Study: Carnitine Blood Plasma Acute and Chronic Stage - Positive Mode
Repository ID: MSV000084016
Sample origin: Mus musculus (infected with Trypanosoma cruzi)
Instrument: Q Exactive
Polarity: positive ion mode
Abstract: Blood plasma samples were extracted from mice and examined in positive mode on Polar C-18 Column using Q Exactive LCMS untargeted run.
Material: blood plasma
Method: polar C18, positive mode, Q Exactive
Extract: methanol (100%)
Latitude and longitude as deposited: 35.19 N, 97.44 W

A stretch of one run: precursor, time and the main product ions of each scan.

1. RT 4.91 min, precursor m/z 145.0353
60.9872:42
62.9298:53
78.9976:66
97.0080:110
121.9663:164
122.0194:999
140.0300:46
145.0352:136

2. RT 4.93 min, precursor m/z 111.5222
88.0047:999
89.0023:557
97.0100:576
98.0077:302
100.0113:132
106.0151:40

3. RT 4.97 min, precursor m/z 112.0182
79.9969:47
88.0047:65
89.0024:999
98.0076:599
100.0115:82

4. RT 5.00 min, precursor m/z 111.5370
77.0134:71
88.0047:999
89.0023:835
97.0100:549
98.0077:502
100.0112:171

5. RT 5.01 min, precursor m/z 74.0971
56.0502:173
57.0342:78
57.0706:15
74.0970:999

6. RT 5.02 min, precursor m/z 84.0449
56.0502:180
84.0449:999

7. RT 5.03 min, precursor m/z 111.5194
78.9994:42
88.0047:999
89.0023:512
97.0099:563
98.0077:266
100.0113:113

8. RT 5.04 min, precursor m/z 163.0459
80.9456:175
98.9559:53
105.0341:47
116.9664:305
121.9573:53
122.0193:75
138.0342:88
139.9822:557
140.0298:999
163.0459:613

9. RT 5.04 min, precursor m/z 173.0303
80.9932:49
99.0037:303
104.0089:67
107.9508:43
122.0194:999
130.9665:52
131.9683:59
132.0036:365
145.0354:111
148.9772:45
149.9786:56
150.0142:936
173.0300:179

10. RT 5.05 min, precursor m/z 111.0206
88.0047:999
97.0099:491
100.0113:41
106.0152:49

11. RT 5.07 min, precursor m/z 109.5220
72.9377:53
77.9994:126
87.0046:999
96.0098:102
98.0141:90

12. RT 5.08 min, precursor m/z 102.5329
56.9656:999
70.0133:119
79.0185:432
88.0237:190

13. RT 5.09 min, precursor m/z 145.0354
62.9298:74
78.9976:62
97.0080:112
99.0445:44
121.9663:171
122.0194:999
140.0296:42
145.0353:159

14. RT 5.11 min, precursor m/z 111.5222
78.9994:48
88.0048:999
89.0024:512
97.0100:520
98.0077:295
100.0115:146
106.0152:43

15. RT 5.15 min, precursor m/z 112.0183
79.9971:42
88.0048:65
89.0024:999
98.0077:609
100.0115:102
112.0184:50

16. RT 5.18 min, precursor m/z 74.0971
56.0502:171
57.0343:75
57.0706:16
70.8118:15
74.0970:999

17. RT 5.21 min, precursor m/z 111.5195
78.9995:44
88.0048:999
89.0024:472
97.0100:504
98.0077:300
100.0113:118

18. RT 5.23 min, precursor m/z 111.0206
88.0047:999
97.0100:579
100.0109:51

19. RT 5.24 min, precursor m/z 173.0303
80.9932:42
99.0037:285
104.0090:61
107.9507:49
122.0194:999
130.9666:51
131.9683:42
132.0037:392
145.0353:118
148.9769:48
149.9797:61
150.0142:892
173.0300:166

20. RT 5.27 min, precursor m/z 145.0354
62.9298:82
78.9977:59
97.0081:132
99.0446:41
104.0090:46
121.9664:187
122.0194:999
145.0353:164

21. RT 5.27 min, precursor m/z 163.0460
80.9456:174
98.9560:54
116.9665:306
121.9570:53
122.0195:65
138.0342:66
139.9823:521
140.0299:999
163.0460:586

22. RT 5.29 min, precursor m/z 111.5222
78.9997:40
88.0048:999
89.0023:569
97.0100:582
98.0077:270
100.0115:131

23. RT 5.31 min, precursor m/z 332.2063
50.9710:54
200.9452:62
242.1657:67
285.8530:999
286.8609:97
303.8626:85
308.8683:832

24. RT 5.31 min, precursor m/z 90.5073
56.9655:63
60.9046:53
72.0815:999

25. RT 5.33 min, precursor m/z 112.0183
88.0046:59
89.0024:999
98.0077:615
100.0113:86

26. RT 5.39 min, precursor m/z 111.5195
88.0047:999
89.0023:516
97.0099:546
98.0076:295
100.0113:177

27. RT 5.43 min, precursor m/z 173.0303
80.9932:44
99.0037:320
104.0089:49
122.0195:999
130.9668:49
131.9682:48
132.0037:406
145.0354:127
148.9770:48
149.9797:53
150.0142:892
173.0301:165

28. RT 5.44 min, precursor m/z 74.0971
56.0503:150
57.0343:72
57.0706:18
74.0970:999

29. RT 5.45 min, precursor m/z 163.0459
80.9456:148
84.9603:42
98.9559:48
116.9664:225
121.9570:48
122.0192:74
138.0343:57
139.9821:495
140.0298:999
163.0460:582

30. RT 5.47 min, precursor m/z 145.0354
62.9298:99
78.9976:53
97.0080:110
99.0445:51
104.0090:40
121.9663:242
122.0194:999
140.0300:46
145.0353:175

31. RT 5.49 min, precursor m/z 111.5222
88.0047:999
89.0023:503
97.0099:564
98.0076:227
100.0112:104
106.0152:43

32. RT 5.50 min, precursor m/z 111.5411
77.0135:50
79.9971:45
88.0047:999
89.0023:896
97.0100:561
98.0076:497
100.0114:237
106.0153:41

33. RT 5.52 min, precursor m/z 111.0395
88.0047:999
97.0099:552
100.0113:52

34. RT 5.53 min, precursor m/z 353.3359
85.0288:999
285.2057:43
353.3355:401

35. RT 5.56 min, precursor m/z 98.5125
56.9655:999
70.0658:218
71.0498:43
81.0456:41

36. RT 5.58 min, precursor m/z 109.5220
72.9377:50
77.9993:131
87.0045:999
96.0097:111
98.0140:94

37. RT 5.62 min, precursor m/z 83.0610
70.6788:127
70.6828:103
72.1741:50
78.5250:56
83.0609:999

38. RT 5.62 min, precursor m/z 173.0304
80.9932:49
99.0037:295
104.0090:65
122.0195:999
130.9666:46
131.9684:51
132.0037:390
145.0354:131
148.9772:53
149.9805:47
150.0143:923
173.0301:216

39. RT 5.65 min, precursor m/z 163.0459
80.9456:161
98.9561:50
116.9664:236
121.9571:63
122.0194:69
138.0343:60
139.9822:470
140.0298:999
163.0458:626

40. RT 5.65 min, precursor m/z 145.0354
62.9298:115
78.9977:62
97.0080:131
99.0445:55
121.9663:272
122.0194:999
140.0300:53
145.0352:186

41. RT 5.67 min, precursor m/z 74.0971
56.0503:156
57.0342:67
57.0706:15
74.0970:999

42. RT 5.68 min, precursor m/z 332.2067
52.9287:50
218.8699:100
285.8533:999
286.8614:84
303.8634:136
308.8681:651

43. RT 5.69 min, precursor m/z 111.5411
88.0047:995
89.0023:999
97.0100:612
98.0077:535
100.0113:291

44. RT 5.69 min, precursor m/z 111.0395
78.9995:42
88.0047:999
97.0099:602
100.0114:62

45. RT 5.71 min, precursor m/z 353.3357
85.0289:999
285.2075:53
353.3358:535

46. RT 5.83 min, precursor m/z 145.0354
62.9298:148
78.9976:61
97.0080:117
99.0445:52
103.9560:49
104.0090:47
121.9664:358
122.0194:999
140.0299:60
145.0352:204

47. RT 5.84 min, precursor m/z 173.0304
80.9932:53
99.0037:310
104.0088:60
122.0194:999
130.9665:52
131.9679:43
132.0036:392
145.0353:131
148.9773:47
149.9796:57
150.0142:948
173.0300:225

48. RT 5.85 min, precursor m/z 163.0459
80.9456:119
84.9601:41
98.9558:48
116.9664:227
121.9567:73
122.0193:76
138.0340:72
139.9822:454
140.0298:999
163.0459:629

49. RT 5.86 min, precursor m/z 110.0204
77.9993:107
87.0045:999
96.0097:124
98.0141:45
110.0205:58

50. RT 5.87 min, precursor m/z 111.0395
78.9992:43
88.0048:999
97.0100:632
100.0113:74

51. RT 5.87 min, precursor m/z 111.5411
88.0048:999
89.0024:946
97.0100:576
98.0077:520
100.0113:268

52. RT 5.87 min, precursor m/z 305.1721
84.9602:84
107.0852:54
113.0598:256
114.0632:195
133.0648:286
253.8857:67
263.8999:68
305.1675:999

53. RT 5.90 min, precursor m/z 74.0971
56.0503:137
57.0343:61
57.0706:17
74.0970:999

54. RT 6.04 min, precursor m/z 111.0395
78.9994:42
88.0047:999
97.0099:626
100.0114:89

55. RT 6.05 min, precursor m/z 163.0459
80.9456:135
105.0339:50
116.9664:227
121.9570:73
122.0195:90
138.0340:87
139.9822:438
140.0298:999
163.0460:630

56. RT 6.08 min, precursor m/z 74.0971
56.0502:129
57.0343:52
57.0706:23
74.0970:999

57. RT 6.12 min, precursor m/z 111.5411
79.9972:50
88.0047:999
89.0023:841
97.0099:513
98.0076:485
100.0113:262

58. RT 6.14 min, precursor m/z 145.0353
60.9872:40
62.9298:215
78.9977:59
97.0080:110
99.0444:59
100.1124:49
103.9559:72
121.9664:464
122.0194:999
140.0299:67
145.0353:181

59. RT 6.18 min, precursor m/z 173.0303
80.9932:44
99.0036:281
104.0089:48
122.0194:999
130.9669:46
131.9696:41
132.0036:409
145.0353:143
149.9795:55
150.0142:917
173.0300:227

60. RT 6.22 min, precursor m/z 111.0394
78.9996:45
88.0047:999
97.0100:519
